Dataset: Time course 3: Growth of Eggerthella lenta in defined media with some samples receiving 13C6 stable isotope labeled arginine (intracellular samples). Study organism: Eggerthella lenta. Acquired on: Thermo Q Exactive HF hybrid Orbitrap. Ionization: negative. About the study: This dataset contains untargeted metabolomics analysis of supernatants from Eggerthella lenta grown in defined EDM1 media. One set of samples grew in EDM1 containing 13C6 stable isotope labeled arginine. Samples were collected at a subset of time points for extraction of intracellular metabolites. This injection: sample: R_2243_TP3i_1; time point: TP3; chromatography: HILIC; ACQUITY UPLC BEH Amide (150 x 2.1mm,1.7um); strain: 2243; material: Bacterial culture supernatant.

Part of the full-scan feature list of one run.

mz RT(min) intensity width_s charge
212.1340 5.42 2.1e4 7 -
190.9768 5.42 2.0e4 28 -
214.9396 5.42 1.6e4 15 -
187.8155 5.45 2.6e4 11 -
236.9009 5.45 2.2e4 57 -
112.9643 5.45 2.2e4 9 -
116.9286 5.46 1.7e5 5 -
90.9877 5.46 5.0e4 8 -
207.0513 5.46 1.9e4 21 -
186.1138 5.46 1.5e4 20 -
146.0281 5.47 4.2e4 10 -
91.0007 5.48 2.5e4 8 -
151.0262 5.51 4.3e4 3 -
248.0803 5.52 2.9e4 6 -
364.8729 5.52 1.7e4 112 -
309.1018 5.54 5.8e4 4 -
358.8468 5.54 1.3e4 65 -
91.0200 5.56 5.2e4 10 -
91.0080 5.56 2.3e4 21 -
90.9876 5.58 5.2e4 18 -
129.0194 5.58 3.8e4 16 -
113.0088 5.58 1.7e4 11 -
130.0510 5.60 1.4e5 34 -
340.8360 5.60 5.0e4 114 -
165.8919 5.60 2.7e4 20 -
99.0089 5.60 2.6e4 90 -
116.9286 5.61 1.6e5 4 -
89.0245 5.61 1.4e5 11 -
124.9840 5.61 1.3e5 9 -
146.9717 5.61 1.9e4 24 -
185.9496 5.61 1.7e4 26 -
146.9413 5.61 1.5e4 9 -
189.8121 5.61 1.4e4 5 -
212.0634 5.64 1.5e4 22 -
254.0744 5.66 1.4e4 5 -
89.0245 5.69 1.3e5 3 -
187.9068 5.69 2.6e4 14 -
91.0002 5.69 2.2e4 9 -
277.1671 5.70 3.1e4 4 -
101.9810 5.70 2.8e4 66 -
175.9813 5.73 5.5e4 64 -
111.0201 5.75 1.5e5 14 -
118.0510 5.75 1.5e5 17 -
89.0245 5.75 1.5e5 8 -
102.9489 5.75 1.4e5 47 -
124.9840 5.75 1.3e5 8 -
386.8417 5.75 1.1e5 116 1
100.9050 5.75 1.4e4 5 -
214.9373 5.75 1.3e4 44 -
84.0092 5.76 4.7e4 42 -
283.0972 5.76 4.4e4 4 -
366.0319 5.76 3.8e4 5 -
288.0890 5.76 3.5e4 5 -
305.0792 5.76 3.1e4 5 -
167.8890 5.76 1.9e4 25 -
146.9413 5.76 1.5e4 6 -
117.0224 5.76 1.3e4 5 -
146.9718 5.80 1.8e4 10 -
150.0561 5.81 1.7e4 4 -
212.1289 5.83 1.7e4 7 -
118.0510 5.85 1.5e5 5 -
89.0245 5.85 1.4e5 18 -
61.9791 5.85 4.6e4 18 -
212.0177 5.85 2.3e4 48 -
190.8814 5.85 1.6e4 13 -
179.9585 5.85 1.5e4 4 -
162.8008 5.85 1.4e4 20 -
94.9809 5.87 1.8e5 5 -
162.9400 5.88 1.4e4 54 -
233.1047 5.89 1.8e4 4 -
118.0510 5.91 1.7e5 7 -
91.0200 5.91 5.7e4 6 -
190.9770 5.91 1.5e4 47 -
113.0086 5.93 1.8e4 14 -
124.9841 5.97 1.2e5 13 -
140.9862 5.97 7.3e4 79 -
187.8114 5.98 1.8e4 4 -
283.0828 5.98 1.8e4 4 -
146.9715 5.98 1.6e4 16 -
116.9286 5.99 1.7e5 31 -
148.0438 6.00 3.9e4 61 -
91.0004 6.01 2.1e4 24 -
116.0718 6.03 1.2e5 40 -
148.0439 6.05 3.8e4 34 -
119.0170 6.05 2.1e4 69 -
264.9475 6.07 2.8e4 77 -
486.7668 6.07 2.1e4 113 -
187.8513 6.07 1.6e4 12 -
189.8082 6.07 1.6e4 10 -
343.8939 6.07 1.4e4 10 -
126.8810 6.08 9.8e4 66 -
122.8941 6.08 2.9e4 30 -
235.1454 6.08 2.0e4 6 -
187.8710 6.08 1.7e4 33 -
212.1316 6.09 2.2e4 67 -
91.0194 6.11 5.5e4 24 -
148.9702 6.11 1.5e4 58 -
134.8946 6.11 1.4e4 26 -
128.8781 6.12 6.3e4 62 -
187.9077 6.12 3.0e4 8 -
118.0510 6.14 1.5e5 9 -
187.8149 6.14 3.1e4 11 -
189.8112 6.14 1.9e4 26 -
187.9113 6.14 1.6e4 12 -
130.0510 6.15 1.4e5 14 -
170.9970 6.15 1.3e5 5 -
165.0226 6.15 9.5e4 71 -
187.8574 6.15 3.3e4 5 -
112.9640 6.15 2.2e4 14 -
146.9327 6.15 1.7e4 22 -
209.1297 6.18 2.7e4 3 -
174.9562 6.18 2.6e4 62 -
240.0589 6.18 2.4e4 3 -
191.9286 6.18 1.5e4 5 -
330.0694 6.18 1.4e4 3 -
267.0738 6.19 6.2e4 4 -
190.8790 6.19 1.5e4 36 -
184.0324 6.21 1.7e5 3 -
279.0576 6.21 1.4e5 3 -
157.0135 6.21 1.0e5 3 -
252.0387 6.21 8.6e4 3 -
306.0766 6.21 8.3e4 3 -
254.0358 6.21 4.7e4 3 -
281.0546 6.21 4.5e4 3 -
97.9651 6.21 4.4e4 3 -
80.9749 6.21 3.2e4 5 -
129.9944 6.21 3.1e4 3 -
235.0299 6.21 2.7e4 3 -
82.9720 6.21 1.6e4 7 -
91.0206 6.22 3.5e4 10 -
212.1351 6.22 1.4e4 6 -
90.9882 6.24 5.6e4 6 -
385.8739 6.24 2.4e4 40 -
129.9758 6.26 8.3e4 77 -
92.9201 6.27 2.5e4 61 -
160.8502 6.27 1.5e4 5 -
189.8646 6.27 1.4e4 10 -
200.0235 6.27 1.4e4 18 -
208.9348 6.28 1.7e4 28 -
68.9958 6.29 1.1e5 19 -
118.0511 6.31 1.8e5 22 -
258.9161 6.31 9.6e4 113 -
259.1126 6.31 3.7e4 5 -
190.9246 6.31 1.7e4 15 -
376.8128 6.33 4.7e4 103 1
112.9895 6.33 1.5e4 9 -
195.1140 6.34 2.0e4 4 -
186.8977 6.37 3.6e4 20 -
146.9692 6.37 1.9e4 17 -
105.9895 6.38 1.3e5 16 -
215.8808 6.38 2.0e4 19 -
178.9044 6.38 1.6e4 46 -
116.9286 6.39 1.4e5 15 -
89.0245 6.39 1.3e5 13 -
241.8992 6.39 1.1e5 20 -
136.9099 6.39 8.8e4 108 -
212.8849 6.39 5.6e4 20 -
408.8236 6.39 5.0e4 65 -
187.9076 6.39 3.8e4 12 -
122.8941 6.39 3.0e4 15 -
91.0005 6.39 2.3e4 13 -
187.8536 6.39 2.2e4 10 -
331.9330 6.39 2.1e4 31 -
187.8513 6.39 2.0e4 16 -
160.8343 6.39 1.7e4 13 -
394.8912 6.39 1.7e4 23 -
146.9987 6.39 1.5e4 58 -
189.8484 6.39 1.4e4 8 -
180.8998 6.40 2.1e5 105 -
130.0510 6.40 1.3e5 13 -
126.8811 6.40 1.3e5 22 -
326.9037 6.40 4.3e4 41 -
248.8873 6.40 3.4e4 44 -
398.7949 6.40 2.8e4 41 -
378.8105 6.40 2.4e4 54 -
139.8729 6.40 2.3e4 20 -
91.0066 6.40 2.2e4 14 -
196.8944 6.40 2.1e4 50 -
178.0511 6.40 1.6e4 13 -
121.9441 6.42 2.9e4 33 -
168.8757 6.42 2.0e4 23 -
164.9571 6.42 1.5e4 16 -
172.9581 6.43 2.3e4 25 -
212.0174 6.43 1.9e4 9 -
162.8312 6.43 1.7e4 15 -
472.8345 6.43 1.7e4 31 -
187.8155 6.44 3.9e4 7 -
104.9539 6.44 2.0e4 25 -
170.8842 6.47 2.9e4 20 -
187.9093 6.49 3.9e4 7 -
132.8956 6.49 1.5e4 22 -
388.7662 6.50 1.4e4 26 -
243.8994 6.52 3.9e4 19 -
189.8127 6.52 2.2e4 4 -
102.9569 6.53 4.6e4 42 -
138.8602 6.53 4.5e4 56 -
316.8748 6.53 2.0e4 37 -
91.0073 6.53 1.9e4 14 -
168.8871 6.54 1.0e5 20 -
182.8967 6.54 7.5e4 92 -
